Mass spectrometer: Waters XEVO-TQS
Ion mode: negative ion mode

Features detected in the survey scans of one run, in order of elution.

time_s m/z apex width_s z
18 242.058 3.4e6 21 -
21 171.252 4.2e6 34 -
21 338.533 3.9e6 24 -
21 293.273 3.4e6 16 -
21 283.990 3.0e6 42 -
24 340.773 4.4e6 29 -
24 220.804 4.0e6 29 -
24 76.817 3.9e6 45 -
24 225.029 3.7e6 18 -
24 227.206 3.3e6 26 -
24 239.113 3.0e6 26 -
26 172.532 4.2e6 58 -
26 284.246 3.8e6 18 -
26 241.930 3.3e6 26 -
26 267.858 3.3e6 45 -
29 234.120 3.9e6 21 -
29 242.122 3.1e6 37 -
32 239.177 4.7e6 24 -
32 76.945 4.4e6 40 -
32 226.886 4.4e6 16 -
32 296.730 4.1e6 26 -
32 173.300 3.7e6 18 -
32 307.100 3.0e6 26 -
34 353.064 4.6e6 24 -
34 231.687 3.8e6 13 -
34 314.526 2.6e6 13 -
37 340.197 4.3e6 34 -
37 364.843 3.9e6 32 -
37 238.985 3.2e6 13 -
40 216.514 4.5e6 26 -
40 336.676 4.2e6 24 -
40 242.250 3.7e6 21 -
40 157.359 2.8e6 18 -
42 322.913 3.4e6 21 -
42 76.689 3.2e6 18 -
45 179.254 3.9e6 21 -
45 198.909 3.0e6 18 -
47 178.742 3.9e6 37 -
47 267.474 3.6e6 26 -
50 265.361 4.1e6 42 -
50 292.569 3.7e6 26 -
50 185.016 3.4e6 40 -
50 308.829 3.3e6 32 -
50 76.881 3.3e6 26 -
50 293.273 3.1e6 11 -
50 314.718 3.0e6 21 -
50 351.272 2.9e6 26 -
50 76.625 2.9e6 32 -
53 114.720 5.1e6 21 -
53 340.901 4.6e6 53 -
53 325.985 4.5e6 53 -
53 337.316 4.4e6 40 -
53 340.133 4.2e6 61 -
53 114.784 3.7e6 18 -
53 352.744 3.3e6 13 -
53 195.196 3.3e6 24 -
53 224.773 3.2e6 18 -
55 311.774 5.0e6 63 -
55 322.977 4.7e6 55 -
55 265.297 4.5e6 47 -
55 311.902 4.0e6 40 -
55 323.105 3.3e6 21 -
58 308.957 3.7e6 24 -
58 283.734 3.5e6 26 -
58 312.414 3.3e6 13 -
61 325.857 5.2e6 24 -
61 340.005 3.9e6 11 -
63 265.169 5.3e6 58 -
63 264.721 5.1e6 53 -
63 293.337 4.6e6 13 -
63 133.799 4.2e6 16 -
66 341.093 5.1e6 18 -
66 264.657 4.5e6 13 -
66 314.975 4.4e6 61 -
69 199.229 4.9e6 18 -
71 156.655 5.2e6 42 -
71 279.189 4.5e6 29 -
71 380.911 4.5e6 24 -
71 184.888 4.3e6 16 -
71 308.765 3.7e6 29 -
74 256.206 5.0e6 69 -
82 124.003 3.5e6 16 -
92 314.590 5.0e6 42 -
92 140.585 4.8e6 34 -
92 315.103 4.8e6 50 -
92 174.901 3.9e6 18 -
92 154.414 3.7e6 13 -
92 233.800 3.5e6 21 -
92 172.404 3.5e6 8 -
92 115.104 3.4e6 34 -
92 117.025 3.1e6 13 -
92 216.450 3.1e6 16 -
95 292.633 5.0e6 53 -
95 292.569 5.0e6 34 -
95 314.847 4.8e6 90 -
95 336.868 4.8e6 42 -
95 265.169 4.3e6 53 -
95 115.168 4.0e6 21 -
95 340.389 3.6e6 24 -
95 278.997 3.5e6 16 -
95 114.656 3.4e6 40 -
98 315.039 5.0e6 58 -
98 294.681 2.9e6 32 -
100 338.597 5.0e6 53 -
100 421.111 3.9e6 13 -
100 168.563 3.8e6 26 -
100 227.270 3.6e6 18 -
103 281.237 5.0e6 42 -
103 293.273 4.2e6 18 -
103 325.793 4.0e6 21 -
103 257.359 3.8e6 18 -
103 284.246 3.7e6 18 -
103 352.872 3.5e6 32 -
105 258.127 4.7e6 21 -
105 281.301 4.5e6 21 -
105 257.935 4.4e6 16 -
105 284.182 4.2e6 32 -
105 339.621 4.0e6 16 -
105 280.661 4.0e6 42 -
105 284.310 4.0e6 18 -
105 340.773 3.7e6 34 -
105 381.167 3.2e6 16 -
105 293.337 2.9e6 16 -
108 255.822 4.8e6 50 -
108 312.094 4.6e6 34 -
108 116.833 4.5e6 40 -
108 311.582 4.4e6 18 -
108 312.350 4.1e6 18 -
108 284.118 3.6e6 21 -
108 421.240 3.3e6 18 -
111 337.252 5.0e6 45 -
111 269.266 4.8e6 37 -
111 315.167 4.6e6 21 -
111 198.845 4.4e6 55 -
111 156.591 4.3e6 55 -
111 265.233 4.0e6 34 -
113 227.206 4.5e6 34 -
113 283.670 4.5e6 50 -
113 325.921 4.4e6 16 -
113 337.380 4.4e6 37 -
113 185.016 4.3e6 24 -
113 311.838 4.2e6 32 -
113 311.902 4.2e6 47 -
113 137.896 3.1e6 34 -
116 269.138 5.1e6 58 -
116 293.209 4.8e6 45 -
116 227.078 4.6e6 24 -
116 353.000 4.5e6 50 -
116 185.080 4.4e6 42 -
116 296.666 3.9e6 29 -
119 281.045 5.1e6 61 -
119 311.518 5.0e6 47 -
119 337.316 4.9e6 37 -
119 136.296 4.7e6 45 -
119 311.966 4.7e6 13 -
119 138.216 4.7e6 21 -
119 325.601 4.6e6 40 -
119 156.527 4.0e6 18 -
119 137.832 3.9e6 29 -
119 307.164 3.4e6 16 -
121 199.229 5.2e6 58 -
121 284.054 5.1e6 47 -
121 280.853 4.8e6 40 -
121 199.165 4.4e6 53 -
121 234.952 3.9e6 40 -
121 257.615 3.9e6 24 -
121 294.937 3.8e6 55 -
121 138.088 3.8e6 29 -
124 280.789 4.8e6 45 -
124 297.306 4.5e6 45 -
124 279.061 4.5e6 55 -
124 265.297 4.2e6 37 -
124 198.717 4.0e6 21 -
124 174.901 3.9e6 24 -
124 326.241 3.6e6 16 -
127 198.781 5.1e6 32 -
127 264.721 4.8e6 42 -
127 295.065 4.7e6 32 -
127 265.041 4.7e6 53 -
127 336.740 4.6e6 55 -
127 276.820 4.6e6 29 -
127 278.869 4.5e6 53 -
127 296.730 4.4e6 45 -
127 198.909 4.3e6 37 -
127 325.985 4.2e6 42 -
127 138.024 4.1e6 29 -
127 58.506 4.0e6 21 -
127 322.849 3.8e6 26 -
127 242.250 3.8e6 32 -
127 306.716 3.6e6 21 -
127 404.788 3.6e6 26 -
129 239.049 5.0e6 47 -
129 174.581 4.9e6 18 -
129 199.101 4.9e6 42 -
129 296.922 4.7e6 58 -
129 336.676 4.6e6 53 -
129 253.133 4.6e6 32 -
129 352.936 4.5e6 71 -
129 297.178 4.0e6 50 -
129 306.844 3.8e6 18 -
